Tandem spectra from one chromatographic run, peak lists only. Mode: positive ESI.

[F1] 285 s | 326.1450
<311.1467, 100>  <293.1411, 99>  <311.1597, 82>  <312.1629, 47>  <294.1498, 34>  <263.1263, 33>  <290.1608, 30>  <309.1697, 30>  <262.1266, 24>  <248.1135, 18>  <278.1697, 18>  <308.1590, 16>  <244.0594, 14>  <143.0869, 13>  <210.0998, 13>  <242.0808, 13>  <291.8906, 13>  <251.1088, 12>  <312.1448, 12>  <294.1397, 12>  <184.0848, 11>  <228.2463, 11>  <262.1665, 11>  <248.1017, 11>  <212.1117, 10>  <159.1241, 10>  <199.1217, 10>  <247.1026, 9>.

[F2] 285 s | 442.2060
<360.1653, 100>  <385.1920, 100>  <100.1121, 73>  <211.1120, 70>  <354.2344, 61>  <273.1244, 54>  <383.1176, 49>  <299.1638, 49>  <310.0791, 48>  <424.2004, 47>  <430.2644, 47>  <83.0879, 43>  <319.6601, 43>  <425.2179, 43>  <342.2663, 38>  <360.1484, 37>  <215.1196, 37>  <257.1396, 35>  <343.1335, 34>  <414.2328, 32>  <114.0895, 30>  <425.2373, 30>  <426.2320, 30>  <353.2271, 29>  <259.1826, 28>  <255.0556, 27>  <211.0291, 27>  <407.2833, 27>.

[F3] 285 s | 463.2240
<349.1777, 100>  <349.1927, 59>  <365.7422, 24>  <350.1949, 22>  <283.2790, 19>  <417.1994, 18>  <365.2826, 18>  <114.0917, 17>  <446.2826, 16>  <405.1210, 15>  <441.2871, 14>  <433.2513, 13>  <405.3007, 13>  <322.0400, 12>  <349.2089, 12>  <418.1690, 12>  <189.1095, 11>  <227.1087, 11>  <433.2702, 11>  <436.3453, 11>  <428.1264, 10>  <446.2390, 10>  <403.0241, 10>  <299.1389, 10>  <355.0968, 10>  <384.1246, 10>  <445.3575, 10>  <208.0971, 10>.

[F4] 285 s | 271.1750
<131.0930, 100>  <145.1004, 58>  <187.1526, 56>  <159.1176, 52>  <155.0880, 48>  <141.0738, 47>  <105.0671, 47>  <143.0890, 46>  <129.0693, 38>  <157.1075, 37>  <169.1009, 35>  <171.1196, 35>  <200.1602, 34>  <91.0557, 32>  <93.0743, 31>  <119.0877, 29>  <197.1380, 29>  <158.1185, 27>  <202.1409, 26>  <107.0913, 24>  <173.1310, 24>  <145.1094, 24>  <91.0635, 23>  <225.1698, 23>  <197.1272, 23>  <117.0709, 22>  <114.0965, 22>  <131.0839, 22>.

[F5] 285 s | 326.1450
<311.1537, 100>  <293.1395, 52>  <263.1299, 31>  <290.1553, 26>  <293.1563, 25>  <264.1416, 23>  <246.0966, 21>  <268.2310, 20>  <192.1557, 17>  <275.1263, 17>  <294.1457, 16>  <308.1639, 16>  <278.1739, 15>  <221.0897, 13>  <308.1875, 13>  <200.0696, 12>  <235.1343, 12>  <114.0985, 12>  <256.1374, 11>  <312.1580, 11>  <177.0946, 10>  <210.0909, 10>  <235.1077, 10>  <247.0963, 10>  <114.0922, 10>  <226.1276, 10>  <278.1574, 9>  <243.0982, 9>.

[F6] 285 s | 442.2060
<385.1959, 100>  <385.1789, 99>  <425.2138, 97>  <114.0931, 87>  <375.1028, 79>  <360.1550, 68>  <220.1959, 60>  <425.2349, 58>  <407.2422, 47>  <356.3029, 46>  <343.1344, 40>  <211.1181, 39>  <361.1540, 35>  <401.1695, 35>  <133.0842, 33>  <246.0523, 32>  <100.1134, 30>  <187.0971, 30>  <424.1835, 29>  <426.2737, 28>  <310.1297, 27>  <331.1905, 27>  <217.1035, 26>  <406.2271, 26>  <360.2359, 25>  <342.1515, 25>  <83.0812, 24>  <228.1833, 24>.

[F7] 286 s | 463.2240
<349.1812, 100>  <433.2433, 42>  <349.1967, 27>  <363.2712, 12>  <283.2737, 11>  <112.1103, 10>  <350.1868, 10>  <227.1041, 9>  <365.2769, 9>  <240.1608, 8>  <184.1394, 8>  <241.1649, 8>  <147.0880, 8>  <352.1892, 8>  <387.1878, 8>  <382.2262, 7>  <317.1311, 7>  <405.2056, 7>  <114.0940, 7>  <178.1372, 7>  <283.1733, 7>  <341.1693, 7>  <301.0926, 7>  <214.0891, 7>  <326.9331, 7>  <418.0975, 7>  <172.0629, 6>  <299.1942, 6>.

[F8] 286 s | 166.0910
<84.9614, 100>  <140.0531, 28>  <139.0531, 25>  <152.0683, 16>  <139.0647, 12>  <141.0633, 8>  <84.9398, 8>  <152.0583, 8>  <116.0624, 7>  <127.0530, 7>  <148.0824, 5>  <55.0554, 5>  <94.0458, 5>  <162.0332, 5>  <140.0670, 4>  <78.0386, 4>  <84.0375, 4>  <107.0871, 4>  <124.0833, 4>  <149.0788, 4>  <164.0613, 4>  <141.0565, 4>  <113.0398, 4>  <115.0543, 4>  <84.9347, 3>.

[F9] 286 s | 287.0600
<270.2468, 100>  <184.1724, 69>  <190.0631, 48>  <238.2160, 43>  <270.1821, 35>  <106.0877, 31>  <227.1081, 30>  <241.1291, 28>  <127.1116, 27>  <189.0544, 25>  <214.1010, 24>  <256.2267, 23>  <242.1938, 22>  <187.1444, 21>  <142.0812, 20>  <69.0722, 20>  <128.1150, 20>  <188.1184, 19>  <95.0955, 19>  <143.0910, 19>  <227.1700, 19>  <88.0744, 18>  <102.0901, 17>  <135.1015, 17>  <154.0596, 17>  <174.1325, 17>  <188.0983, 17>  <270.2026, 17>.

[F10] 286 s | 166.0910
<140.0530, 100>  <84.9611, 98>  <139.0525, 47>  <139.0600, 39>  <84.0490, 25>  <152.0650, 19>  <164.0528, 13>  <164.0596, 9>  <124.0880, 6>  <141.0559, 5>  <132.0421, 5>  <149.1012, 5>  <100.0330, 4>  <115.0543, 4>  <84.9374, 4>  <94.0428, 4>  <83.0812, 4>  <95.0617, 4>  <113.0434, 4>.

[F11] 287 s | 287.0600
<270.2430, 100>  <270.1840, 64>  <102.0930, 33>  <88.0748, 27>  <185.1268, 27>  <224.2151, 25>  <238.2213, 25>  <190.0660, 24>  <246.1937, 22>  <185.1355, 22>  <227.1162, 18>  <241.0945, 18>  <91.0536, 16>  <212.1483, 15>  <128.0704, 14>  <103.0571, 14>  <88.0814, 14>  <131.0943, 14>  <161.0298, 14>  <184.1730, 13>  <256.2258, 13>  <242.0989, 13>  <191.0010, 12>  <145.1004, 12>  <227.1061, 11>  <77.0443, 11>  <240.1105, 11>  <95.0868, 10>.

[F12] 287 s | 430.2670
<412.2825, 100>  <312.1955, 65>  <166.1619, 18>  <229.1228, 14>  <313.2037, 13>  <413.2829, 13>  <112.1134, 12>  <331.1622, 10>  <205.0845, 9>  <196.1731, 9>  <285.1900, 8>  <126.1307, 8>  <303.1825, 8>  <313.1812, 8>  <114.0969, 7>  <295.1707, 7>  <413.2006, 7>  <225.0994, 6>  <300.1622, 6>  <269.1505, 6>  <430.2610, 6>  <167.1649, 6>  <227.1079, 6>  <114.0884, 5>  <189.0865, 5>  <100.1191, 5>  <285.1782, 5>  <270.1566, 5>.

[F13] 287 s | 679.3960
<133.0875, 100>  <365.2014, 25>  <177.1106, 21>  <679.3925, 17>  <659.7211, 17>  <89.0672, 16>  <221.1450, 13>  <89.0590, 12>  <584.7290, 12>  <366.1852, 11>  <131.0780, 11>  <224.1439, 10>  <410.3239, 9>  <406.2589, 9>  <365.1829, 8>  <87.0455, 8>  <134.0923, 8>  <442.2605, 7>  <371.1932, 7>  <366.2084, 7>  <89.0530, 6>  <565.1039, 6>  <616.9922, 6>  <662.2951, 6>  <303.1826, 6>  <432.2473, 6>  <564.2051, 6>  <379.2434, 5>.

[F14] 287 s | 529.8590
<521.8740, 100>  <269.2409, 97>  <520.8640, 88>  <408.2852, 81>  <457.3508, 79>  <473.3473, 78>  <448.8460, 63>  <133.0984, 59>  <521.3555, 57>  <521.3760, 55>  <409.2997, 48>  <376.7230, 46>  <484.1776, 43>  <473.8492, 39>  <86.0238, 35>  <392.2857, 35>  <464.8239, 34>  <520.8824, 31>  <211.1578, 30>  <352.2493, 30>  <388.1536, 30>  <400.8114, 30>  <464.3272, 30>  <460.9124, 29>  <521.8527, 29>  <344.7655, 28>  <473.3276, 28>  <114.0957, 28>.

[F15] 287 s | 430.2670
<312.1973, 100>  <412.2852, 100>  <331.1703, 23>  <166.1584, 20>  <356.2229, 19>  <114.0906, 19>  <413.2886, 18>  <395.2853, 14>  <203.1105, 12>  <312.1219, 12>  <89.0622, 11>  <313.1975, 11>  <221.1601, 10>  <313.1779, 10>  <310.1787, 9>  <366.2057, 9>  <331.2007, 9>  <303.1717, 9>  <205.0985, 9>  <303.1856, 8>  <359.7193, 8>  <394.2670, 8>  <330.2237, 8>  <100.1172, 8>  <285.1834, 8>  <229.1254, 7>  <112.1188, 7>  <149.1350, 7>.

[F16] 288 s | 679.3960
<133.0867, 100>  <89.0605, 45>  <177.1113, 20>  <365.1982, 14>  <131.0727, 12>  <366.1824, 9>  <87.0426, 8>  <221.1402, 7>  <337.1471, 6>  <637.3396, 6>  <87.0492, 5>  <650.3776, 5>  <365.1846, 5>  <510.7757, 4>  <679.4014, 4>  <279.0740, 4>  <277.1218, 4>  <171.0781, 3>  <608.2657, 3>  <503.2329, 3>  <134.0853, 3>  <504.2278, 3>  <661.4941, 3>  <663.3374, 3>.

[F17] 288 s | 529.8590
<521.3770, 100>  <228.1586, 75>  <473.3407, 63>  <473.8339, 60>  <473.8508, 50>  <392.2857, 44>  <521.8657, 41>  <464.8260, 37>  <522.3735, 33>  <473.3528, 32>  <344.2671, 31>  <501.7606, 30>  <180.1196, 29>  <399.6781, 28>  <351.7490, 27>  <457.3544, 27>  <520.8607, 25>  <473.3201, 24>  <401.3219, 24>  <520.8891, 24>  <400.8156, 23>  <406.2484, 23>  <457.8443, 22>  <470.2370, 22>  <486.8178, 22>  <458.3490, 21>  <491.3154, 21>  <521.3586, 20>.

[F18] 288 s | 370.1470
<352.1897, 100>  <242.0615, 72>  <193.0715, 56>  <253.1544, 52>  <114.0878, 49>  <274.1219, 45>  <296.1296, 43>  <83.0835, 41>  <145.0165, 38>  <243.1490, 38>  <266.0815, 35>  <100.1118, 34>  <214.0112, 34>  <327.1832, 33>  <341.1478, 33>  <271.1525, 32>  <202.1536, 32>  <241.0410, 31>  <288.1616, 31>  <330.2223, 31>  <212.2014, 30>  <289.1683, 30>  <138.1275, 29>  <344.2041, 28>  <81.0721, 27>  <152.0389, 27>  <243.1607, 26>  <161.1300, 25>.

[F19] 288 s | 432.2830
<414.3019, 100>  <415.3036, 23>  <415.3229, 6>  <400.2318, 5>  <416.2002, 5>  <107.0903, 4>  <303.1796, 4>  <114.0896, 4>  <295.7026, 4>  <206.0974, 3>  <149.0238, 3>  <359.7156, 3>  <396.2976, 3>.

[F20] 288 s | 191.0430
<151.0547, 100>  <164.0647, 92>  <133.0200, 43>  <150.0997, 34>  <150.0522, 30>  <93.0788, 30>  <119.0478, 29>  <163.0557, 27>  <189.0690, 26>  <135.0632, 24>  <129.0737, 23>  <91.0557, 19>  <107.0566, 19>  <105.0692, 18>  <115.0572, 18>  <98.0202, 15>  <55.0546, 12>  <134.9944, 12>  <177.0606, 12>  <68.9827, 10>  <165.0731, 10>  <109.9763, 10>  <147.0430, 9>  <164.0433, 9>  <66.0224, 9>  <107.0861, 9>  <136.0508, 9>  <176.0787, 9>.

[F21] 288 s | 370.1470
<352.2050, 100>  <217.1348, 57>  <309.1660, 52>  <201.1228, 48>  <149.0248, 44>  <186.1373, 42>  <112.1139, 37>  <228.1704, 37>  <335.1958, 35>  <184.1308, 30>  <119.0927, 26>  <325.1126, 25>  <307.1297, 24>  <268.0715, 24>  <289.1075, 24>  <300.1366, 24>  <140.1273, 24>  <352.1587, 24>  <139.0686, 23>  <353.1735, 23>  <353.2706, 23>  <272.0997, 20>  <279.0885, 20>  <282.1670, 20>  <321.0930, 19>  <234.0120, 18>  <340.2595, 18>  <195.0728, 18>.

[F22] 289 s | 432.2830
<414.2977, 100>  <414.3125, 31>  <360.2249, 20>  <415.3051, 19>  <296.2087, 15>  <114.0911, 13>  <360.7287, 12>  <359.7199, 10>  <415.3253, 10>  <415.2317, 10>  <196.1413, 9>  <126.0574, 9>  <385.9527, 9>  <342.1450, 9>  <303.7027, 9>  <312.2052, 8>  <112.1115, 8>  <312.1940, 8>  <368.7582, 8>  <415.2897, 7>  <397.2920, 7>  <396.2952, 7>  <389.2285, 7>  <332.1682, 7>  <246.1522, 6>  <311.7088, 6>  <415.0461, 6>  <332.2353, 6>.

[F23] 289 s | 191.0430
<151.0533, 100>  <189.0716, 66>  <110.0170, 34>  <68.9811, 31>  <134.0951, 23>  <163.0568, 22>  <80.9441, 21>  <165.0721, 19>  <91.0544, 18>  <133.0296, 18>  <115.0552, 17>  <117.0715, 17>  <188.0457, 16>  <79.0626, 16>  <129.0725, 16>  <119.0485, 15>  <120.0769, 15>  <164.0704, 15>  <128.0602, 15>  <130.0785, 13>  <68.9872, 12>  <147.0423, 12>  <123.0009, 11>  <150.0847, 11>  <122.0666, 10>  <164.0598, 10>  <107.0575, 10>  <135.0971, 10>.

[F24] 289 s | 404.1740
<207.0685, 100>  <193.0520, 97>  <323.0705, 89>  <268.1801, 82>  <387.1754, 81>  <114.0937, 61>  <391.3166, 61>  <257.1240, 59>  <308.2026, 48>  <229.0552, 47>  <112.1187, 46>  <96.0868, 44>  <229.0376, 44>  <193.0417, 41>  <100.0778, 41>  <210.1454, 41>  <386.1657, 40>  <121.0859, 39>  <229.0892, 39>  <205.0336, 38>  <255.1671, 38>  <338.6982, 37>  <114.0858, 36>  <159.0857, 36>  <206.1201, 35>  <304.1263, 35>  <247.1416, 34>  <268.2160, 34>.

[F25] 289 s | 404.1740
<193.0500, 100>  <149.0251, 30>  <332.1929, 23>  <153.0342, 22>  <386.1674, 22>  <171.1448, 20>  <250.1965, 19>  <387.1690, 18>  <292.1506, 18>  <114.0904, 15>  <322.1595, 15>  <100.1115, 14>  <209.1612, 14>  <324.1893, 14>  <221.0789, 14>  <387.1850, 14>  <239.0118, 13>  <222.1572, 12>  <323.2398, 12>  <365.2083, 12>  <244.0485, 11>  <303.0729, 11>  <314.2370, 11>  <387.2515, 11>  <347.1018, 11>  <171.1273, 10>  <301.1029, 10>  <387.0086, 10>.

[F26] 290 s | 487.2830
<133.0853, 100>  <89.0606, 79>  <326.1721, 29>  <133.0964, 23>  <59.0554, 18>  <177.1100, 16>  <283.1914, 15>  <239.1521, 15>  <324.1103, 14>  <87.0421, 14>  <308.1682, 13>  <469.2830, 11>  <150.1041, 10>  <99.0834, 10>  <144.1190, 10>  <134.0920, 9>  <143.1089, 9>  <262.0825, 9>  <295.2507, 9>  <412.2924, 9>  <238.1216, 9>  <304.2326, 9>  <461.3570, 9>  <209.2110, 8>  <299.1829, 8>  <151.1032, 8>  <240.0700, 8>  <141.0280, 7>.

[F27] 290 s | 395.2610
<342.2401, 100>  <359.2715, 63>  <342.2546, 46>  <271.1772, 44>  <72.0871, 42>  <253.1567, 42>  <201.0920, 39>  <206.1201, 33>  <377.2784, 30>  <147.0899, 29>  <100.1209, 28>  <147.0763, 28>  <387.3031, 27>  <243.1813, 24>  <310.1512, 23>  <271.1627, 23>  <360.2589, 22>  <297.1569, 21>  <95.0835, 20>  <220.1358, 20>  <171.1182, 19>  <272.1846, 19>  <203.1134, 19>  <243.1497, 19>  <197.1037, 19>  <100.0782, 18>  <343.2537, 18>  <234.1563, 18>.

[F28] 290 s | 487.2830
<89.0610, 100>  <133.0865, 85>  <177.1154, 30>  <326.1787, 27>  <487.2871, 17>  <359.2368, 17>  <81.0715, 15>  <469.3051, 15>  <337.1405, 15>  <458.7062, 13>  <389.1180, 12>  <394.2488, 12>  <331.1781, 12>  <342.6683, 12>  <187.1315, 11>  <469.2648, 11>  <339.1512, 10>  <99.0863, 10>  <151.1046, 10>  <308.1620, 10>  <466.1995, 10>  <183.0938, 9>  <337.1509, 9>  <114.0920, 9>  <227.1033, 9>  <99.0811, 8>  <308.1765, 8>  <210.0453, 8>.

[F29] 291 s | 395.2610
<271.1672, 100>  <342.2456, 69>  <225.1696, 64>  <201.0902, 47>  <359.2696, 42>  <243.1716, 40>  <151.0731, 39>  <359.2821, 32>  <272.1725, 29>  <215.1114, 28>  <253.1570, 25>  <355.1536, 23>  <324.2362, 23>  <93.0698, 23>  <126.0955, 22>  <243.1855, 21>  <188.1090, 20>  <105.0736, 20>  <112.1079, 20>  <218.1303, 19>  <266.2293, 19>  <72.0776, 19>  <163.0777, 18>  <212.1284, 17>  <206.1152, 17>  <377.1567, 17>  <196.1690, 16>  <233.0701, 16>.

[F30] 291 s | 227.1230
<145.0765, 100>  <118.0653, 96>  <146.0782, 7>  <119.0733, 4>  <119.0671, 4>.

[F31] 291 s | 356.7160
<114.0912, 100>  <210.1600, 20>  <148.1267, 17>  <213.1983, 15>  <323.2318, 13>  <148.1190, 13>  <111.0413, 11>  <210.1475, 11>  <322.2454, 11>  <313.2053, 11>  <96.0807, 10>  <228.1632, 10>  <100.1104, 9>  <254.2099, 9>  <229.1747, 8>  <182.1487, 8>  <196.1674, 7>  <326.2820, 6>  <227.1744, 6>  <279.1035, 6>  <287.1808, 6>  <340.2632, 6>  <275.1426, 6>  <126.0933, 6>  <199.1892, 6>  <196.1772, 5>  <223.1397, 5>  <115.0945, 5>.

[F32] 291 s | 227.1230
<118.0657, 100>  <145.0759, 91>  <119.0691, 6>  <165.0698, 3>.

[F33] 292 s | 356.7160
<114.0902, 100>  <326.2796, 17>  <182.1572, 17>  <100.1121, 16>  <228.1582, 16>  <213.1984, 15>  <148.1209, 14>  <195.1058, 14>  <155.1266, 13>  <226.1930, 12>  <196.1701, 12>  <228.1466, 10>  <213.1829, 10>  <337.2303, 9>  <205.1631, 8>  <267.1170, 8>  <126.0917, 8>  <155.1413, 7>  <309.2665, 7>  <128.0680, 7>  <283.2220, 7>  <209.1606, 7>  <210.1453, 7>  <109.0910, 7>  <196.1855, 7>  <225.1322, 6>  <183.1579, 6>  <195.1256, 6>.

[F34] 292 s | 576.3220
<558.3412, 100>  <285.1837, 87>  <396.2867, 29>  <414.3064, 28>  <559.3571, 19>  <286.1835, 14>  <262.1666, 13>  <220.1899, 13>  <446.8670, 13>  <276.7303, 11>  <509.2900, 11>  <297.1860, 10>  <533.2998, 10>  <325.1411, 10>  <566.9263, 9>  <559.3351, 9>  <538.2145, 8>  <448.2267, 8>  <494.7320, 8>  <510.7522, 8>  <354.2216, 8>  <373.1664, 8>  <286.1738, 8>  <210.1438, 7>  <296.2059, 7>  <397.2998, 7>  <406.2347, 7>  <329.1818, 7>.

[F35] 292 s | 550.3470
<234.1123, 100>  <532.3647, 100>  <380.7984, 91>  <532.3888, 90>  <142.1255, 90>  <115.0417, 86>  <313.1420, 84>  <386.1885, 63>  <336.1690, 58>  <391.2552, 58>.

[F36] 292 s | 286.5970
<205.1337, 100>  <108.0454, 18>  <123.0544, 14>  <246.1183, 10>  <157.0698, 8>  <119.0917, 7>  <98.9728, 7>  <210.1391, 6>  <212.1179, 5>  <135.1271, 5>  <253.2088, 5>  <205.1054, 5>  <187.0914, 5>  <182.1134, 5>  <197.0933, 4>  <169.0643, 4>  <182.0977, 4>  <211.0439, 4>  <200.1196, 4>  <270.0952, 4>  <98.0994, 4>  <111.1060, 4>  <94.0509, 4>  <198.1095, 4>  <202.1172, 4>  <149.0260, 3>  <253.1634, 3>  <171.0313, 3>.

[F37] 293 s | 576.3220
<558.3435, 100>  <285.1851, 96>  <286.1830, 33>  <559.3354, 20>  <262.1668, 18>  <396.2916, 16>  <531.1840, 16>  <448.2498, 15>  <287.2071, 14>  <232.1420, 12>  <314.2107, 12>  <503.3894, 12>  <333.2749, 11>  <390.3134, 11>  <453.0573, 10>  <503.8993, 10>  <535.9398, 10>  <414.2903, 9>  <271.1993, 9>  <383.2961, 8>  <447.3454, 7>  <502.9019, 7>  <244.1518, 7>  <157.1284, 7>  <446.8478, 7>  <559.3724, 7>  <396.2602, 7>  <337.2120, 7>.

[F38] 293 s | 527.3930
<414.3387, 100>  <509.4147, 79>  <114.0920, 74>  <507.2157, 73>  <380.0965, 57>  <173.0715, 54>  <410.3045, 53>  <438.6799, 49>  <510.4042, 48>  <509.2207, 39>  <351.1639, 39>  <306.2205, 39>  <196.1745, 36>  <225.1346, 34>  <492.4077, 34>  <266.2157, 32>  <167.0367, 31>  <387.3024, 30>  <320.1551, 29>  <511.4085, 28>  <355.1785, 25>  <279.2141, 25>  <247.1866, 24>  <213.1662, 23>  <226.1928, 22>  <397.2975, 22>  <129.1088, 22>  <254.1885, 22>.

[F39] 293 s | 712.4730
<694.4789, 100>  <581.3815, 33>  <581.4028, 29>  <694.4592, 28>  <471.3552, 22>  <341.2422, 17>  <454.3376, 16>  <567.4083, 16>  <342.2380, 15>  <468.3084, 15>  <309.2167, 15>  <685.9998, 14>  <355.2201, 14>  <467.3261, 14>  <112.1163, 13>  <694.5115, 13>  <522.1455, 13>  <436.3181, 12>  <358.2777, 12>  <341.2736, 12>  <387.7312, 12>  <450.2863, 12>  <614.3792, 12>  <547.2679, 11>  <695.4835, 10>  <536.2912, 10>  <372.2485, 10>  <539.2318, 10>.

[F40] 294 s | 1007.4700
<515.2283, 100>  <516.2345, 27>  <656.1835, 14>  <514.2119, 9>  <1007.4675, 7>  <485.6817, 6>  <916.3280, 5>  <621.7878, 5>  <645.0112, 5>  <945.9097, 5>  <750.9273, 4>  <995.8837, 4>  <827.8596, 4>  <895.2877, 4>  <832.1449, 4>  <946.8997, 4>  <999.8571, 4>  <679.2590, 4>  <702.3415, 4>  <764.8051, 4>  <548.2280, 4>  <990.3950, 4>  <1004.4337, 4>  <888.3371, 3>  <441.1557, 3>  <959.2213, 3>  <384.9940, 3>  <899.7100, 3>.

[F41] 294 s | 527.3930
<429.3093, 100>  <114.0919, 92>  <115.0988, 80>  <410.3002, 77>  <380.0902, 74>  <103.0358, 71>  <507.2260, 71>  <90.0693, 68>  <295.1792, 61>  <382.9146, 56>  <509.4059, 55>  <308.6650, 54>  <200.0343, 52>  <450.1418, 51>  <509.3703, 50>  <345.1668, 49>  <319.1287, 45>  <483.2003, 45>  <373.1415, 43>  <396.2751, 42>  <376.2021, 41>  <294.1273, 40>  <300.2613, 40>  <333.0564, 40>  <511.2204, 40>  <202.0804, 38>  <414.3355, 38>  <133.0897, 38>.

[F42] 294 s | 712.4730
<712.4837, 100>  <694.4719, 10>  <341.2447, 5>  <553.2766, 3>  <695.4883, 2>  <355.2213, 2>  <228.1544, 2>  <581.3965, 2>  <695.4718, 2>  <471.3516, 2>  <246.1043, 2>  <321.1852, 2>  <358.2740, 2>  <337.1629, 1>  <340.2556, 1>  <454.3304, 1>  <439.2117, 1>  <567.4410, 1>  <468.3046, 1>  <515.2637, 1>  <676.8096, 1>  <535.1586, 1>  <667.1135, 1>  <562.6370, 1>  <595.1278, 1>  <699.8388, 1>  <114.0903, 1>  <547.2466, 1>.

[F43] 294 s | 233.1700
<151.1234, 100>  <69.0456, 88>  <152.1250, 5>.

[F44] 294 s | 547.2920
<133.0896, 100>  <274.1125, 91>  <341.2217, 74>  <174.1432, 71>  <133.0809, 68>  <465.1563, 62>  <516.8646, 61>  <363.2427, 54>  <211.1206, 53>  <175.0944, 52>  <385.1773, 52>  <522.1269, 51>.

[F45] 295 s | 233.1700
<151.1233, 100>  <69.0449, 80>  <152.1281, 10>  <83.0868, 5>.

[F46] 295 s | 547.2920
<177.1159, 100>  <133.0910, 77>  <389.4532, 63>  <243.1300, 60>  <133.0829, 57>  <269.1631, 51>  <489.4009, 48>  <511.3267, 44>  <312.1326, 42>  <538.8730, 36>  <490.5904, 36>  <197.0846, 35>  <350.2242, 34>  <277.2277, 33>  <286.1845, 33>  <279.1488, 32>  <434.3168, 32>.

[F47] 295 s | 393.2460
<353.1797, 100>  <393.2491, 49>  <375.2542, 24>  <131.1188, 21>  <221.1303, 19>  <339.2543, 18>  <259.1734, 18>  <100.1096, 16>  <210.1495, 16>  <105.0771, 15>  <312.2030, 15>  <276.1702, 15>  <234.1964, 14>  <218.1196, 14>  <379.2128, 14>  <213.0599, 13>  <235.0951, 13>  <132.0087, 13>  <287.1590, 12>  <228.1575, 12>  <152.1168, 12>  <227.1135, 12>  <170.1081, 11>  <276.1393, 11>  <358.2440, 11>  <222.1310, 11>  <294.1844, 11>  <375.1893, 11>.

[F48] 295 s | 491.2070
<225.0924, 100>  <338.2109, 23>  <243.1021, 16>  <226.0966, 15>  <293.1715, 13>  <197.0967, 12>  <311.1607, 11>  <344.2563, 11>  <293.1547, 10>  <227.1134, 7>  <252.8424, 6>  <328.8061, 6>  <377.1852, 5>  <378.2128, 5>  <409.1587, 5>  <474.2470, 5>  <275.8195, 5>  <189.0910, 4>  <83.0899, 4>  <207.0692, 4>  <86.0360, 4>  <334.2763, 4>  <377.1718, 4>  <207.0525, 4>  <337.2124, 4>  <361.1950, 4>  <364.0236, 4>  <449.2885, 4>.

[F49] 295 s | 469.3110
<114.0920, 100>  <276.7299, 35>  <268.2135, 33>  <325.2563, 30>  <341.2498, 28>  <324.7581, 27>  <355.2044, 27>  <207.0664, 26>  <227.1735, 24>  <228.1552, 24>  <436.3249, 22>  <340.2610, 20>  <149.0233, 20>  <325.7666, 18>  <268.7159, 17>  <155.1352, 16>  <342.2375, 16>  <209.1633, 15>  <340.7691, 14>  <220.1986, 13>  <454.3346, 13>  <286.0497, 13>  <209.1800, 12>  <322.2545, 12>  <323.2289, 12>  <436.3092, 12>  <435.3395, 11>  <453.3491, 10>.

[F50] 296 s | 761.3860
<761.3917, 100>  <365.2100, 1>.

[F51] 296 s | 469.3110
<114.0901, 100>  <268.2078, 38>  <228.1615, 36>  <324.7558, 34>  <268.2247, 31>  <227.1738, 29>  <212.1743, 23>  <210.1513, 23>  <268.7221, 20>  <275.2002, 20>  <277.2209, 19>  <114.1001, 19>  <209.1743, 19>  <276.7276, 19>  <436.3155, 17>  <439.3616, 17>  <454.3267, 15>  <207.0650, 14>  <246.1152, 14>  <322.2534, 14>  <326.2896, 13>  <396.8074, 13>  <220.1852, 12>  <228.1771, 12>  <290.2158, 12>  <324.7456, 12>  <323.2357, 11>  <452.3107, 11>.

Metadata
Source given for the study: cover crops
Preparation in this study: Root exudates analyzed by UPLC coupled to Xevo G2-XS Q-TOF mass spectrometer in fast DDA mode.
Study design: Root exudates of about 19 cover crop species were profiled by untapped LC-MS/MS in data-dependent acquisition mode. Each species has about three replicates, alongside pooled QC and blank samples. The design supports comparing exudate profiles between species.
Material: root exudate
Study: CoverCrop RootExudates LCMS/MS DDA
